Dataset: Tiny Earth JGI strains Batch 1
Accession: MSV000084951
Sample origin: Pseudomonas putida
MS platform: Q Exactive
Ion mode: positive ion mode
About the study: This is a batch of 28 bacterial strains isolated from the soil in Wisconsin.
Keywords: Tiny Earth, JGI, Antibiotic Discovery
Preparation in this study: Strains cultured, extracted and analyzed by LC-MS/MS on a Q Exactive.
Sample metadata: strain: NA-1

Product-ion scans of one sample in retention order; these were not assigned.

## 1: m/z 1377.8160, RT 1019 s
152.9348 (6)
278.0577 (5)
315.1058 (25)
381.2615 (12)
435.3092 (29)
503.2468 (7)
673.3782 (81)
699.3958 (24)
701.4060 (10)
723.4412 (6)
727.4257 (100)
737.4163 (6)
753.9943 (6)
954.7737 (6)
1171.8618 (6)

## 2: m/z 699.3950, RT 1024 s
57.9955 (6)
63.9619 (5)
117.8989 (7)
202.1138 (7)
212.9671 (6)
315.1078 (14)
360.4375 (8)
407.2775 (8)
432.3595 (7)
451.9845 (7)
469.5024 (7)
480.1989 (7)
503.2468 (9)
553.3356 (15)
561.0417 (6)
699.3940 (100)

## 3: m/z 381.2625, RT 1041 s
211.1308 (10)
249.2801 (5)
268.0931 (8)
278.1127 (5)
341.1037 (6)
381.2615 (100)

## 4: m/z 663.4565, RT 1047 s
57.0709 (15)
58.0685 (3)
68.0672 (3)
169.1160 (4)
327.0794 (31)
383.1421 (54)
439.2048 (68)
495.2675 (100)
526.5048 (4)
551.3304 (54)
607.3931 (32)

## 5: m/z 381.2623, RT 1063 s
54.9959 (4)
139.8838 (5)
145.9005 (7)
158.8816 (6)
211.1314 (6)
249.1671 (6)
322.0627 (6)
341.2925 (6)
381.2620 (100)

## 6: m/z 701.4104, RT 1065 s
103.1264 (6)
107.9197 (6)
131.0957 (7)
154.1703 (7)
315.1057 (16)
322.0216 (7)
354.4256 (8)
385.3947 (8)
393.7097 (8)
409.2936 (32)
467.1952 (6)
522.2675 (9)
555.3499 (7)
637.6256 (8)
701.4094 (100)

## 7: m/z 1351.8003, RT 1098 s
130.0731 (4)
142.0876 (5)
287.1944 (6)
290.1774 (5)
315.1055 (23)
381.2618 (21)
409.2939 (10)
503.2466 (9)
527.3226 (6)
534.2823 (6)
555.3525 (10)
666.5962 (6)
667.9999 (5)
673.3792 (100)
701.4113 (72)
928.9238 (5)
1106.6010 (6)
1117.2468 (5)

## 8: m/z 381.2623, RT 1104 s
205.0236 (7)
206.8203 (7)
211.1305 (12)
381.2619 (100)

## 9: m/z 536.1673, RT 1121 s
73.0476 (16)
91.0581 (16)
149.0453 (24)
167.0560 (34)
223.0644 (5)
225.0430 (4)
239.0954 (8)
281.0514 (11)
283.0316 (6)
299.0625 (100)
344.9771 (16)
359.0298 (9)
415.0377 (12)
503.1097 (5)

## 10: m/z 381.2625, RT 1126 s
67.0256 (4)
102.9475 (4)
211.1308 (6)
259.7866 (5)
269.2201 (5)
381.2624 (100)

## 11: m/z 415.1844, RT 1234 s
119.0862 (68)
351.1287 (6)
369.1413 (16)
387.1523 (100)
405.1631 (41)

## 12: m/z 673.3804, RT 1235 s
64.8983 (5)
185.0303 (5)
206.0083 (5)
220.2558 (5)
229.0561 (9)
229.1291 (8)
247.0668 (7)
315.1065 (24)
339.1656 (6)
381.2631 (38)
399.2596 (21)
399.4237 (6)
505.5484 (5)
527.3084 (32)
545.3187 (9)
565.5004 (6)
582.2563 (5)
673.3789 (100)

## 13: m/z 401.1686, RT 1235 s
132.1038 (3)
245.1065 (4)
351.1296 (11)
358.7925 (4)
369.1406 (24)
373.1371 (7)
387.1525 (100)
391.1469 (19)
391.1846 (19)

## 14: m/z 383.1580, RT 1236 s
89.9090 (3)
98.9760 (4)
112.0557 (3)
213.0825 (3)
250.2963 (4)
275.0755 (5)
304.3226 (4)
323.2272 (6)
341.2370 (19)
351.1310 (18)
369.1412 (100)
378.1477 (6)

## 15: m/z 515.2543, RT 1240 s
56.9656 (34)
98.9761 (53)
158.9970 (58)
185.0128 (72)
203.0233 (71)
217.0754 (48)
227.0961 (95)
235.0856 (43)
245.0338 (67)
245.1066 (100)
259.0859 (38)
263.1176 (32)
269.1067 (31)
285.1014 (28)
327.1857 (47)
369.1955 (62)
387.2066 (78)
515.2549 (74)

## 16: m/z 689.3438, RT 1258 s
98.9760 (44)
143.0020 (25)
158.9969 (51)
182.9966 (44)
185.0128 (100)
201.0075 (33)
203.0238 (63)
203.0963 (31)
245.0338 (88)
245.1069 (40)
263.0446 (45)
287.1172 (45)
299.1172 (30)
305.1281 (32)
313.1327 (24)
391.1639 (37)
409.1747 (23)
689.3456 (51)

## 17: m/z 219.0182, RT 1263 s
95.0497 (25)
98.9761 (48)
105.0452 (4)
116.9865 (23)
122.9420 (5)
134.9969 (9)
140.9526 (5)
141.0010 (15)
144.9487 (4)
154.9688 (9)
168.9487 (7)
172.9792 (16)
175.0022 (15)
185.0721 (4)
187.0018 (8)
190.9968 (16)
205.0124 (100)
205.9887 (4)

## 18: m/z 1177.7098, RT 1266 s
315.1056 (13)
357.1899 (4)
381.2618 (18)
503.2491 (4)
527.3203 (37)
673.3785 (100)
701.4089 (4)

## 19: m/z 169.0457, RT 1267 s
70.0661 (8)
104.9640 (5)
122.9425 (5)
136.9540 (5)
137.0193 (16)
144.9980 (6)
154.9649 (3)
155.0300 (100)

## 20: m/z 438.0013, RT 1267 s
70.0661 (12)
146.0604 (3)
274.9938 (3)
289.0099 (100)
293.0045 (4)
300.0030 (8)
301.0096 (4)
307.0204 (20)
333.9899 (88)
352.0011 (3)
377.9791 (3)
395.9902 (9)

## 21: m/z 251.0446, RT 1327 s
56.9657 (7)
57.0708 (7)
98.9761 (89)
110.0719 (100)
116.9867 (34)
166.0620 (17)
177.0074 (34)
178.1346 (35)
223.1563 (14)
234.1240 (9)

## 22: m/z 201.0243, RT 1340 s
130.9823 (10)
144.9979 (98)
168.9980 (21)
187.0086 (100)

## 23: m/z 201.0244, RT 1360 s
130.9824 (8)
144.9980 (90)
168.9980 (23)
187.0087 (100)

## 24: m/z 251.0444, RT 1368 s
78.0387 (9)
98.8932 (9)
98.9760 (100)
110.0719 (90)
116.9866 (50)
122.0114 (9)
134.9966 (14)
136.9310 (11)
166.0618 (17)
173.0126 (10)
177.0078 (63)
178.1346 (18)
195.0181 (10)
197.2523 (10)
223.1561 (16)
236.9459 (10)

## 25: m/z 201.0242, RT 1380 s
130.9824 (9)
144.9979 (100)
168.9980 (21)
187.0086 (89)
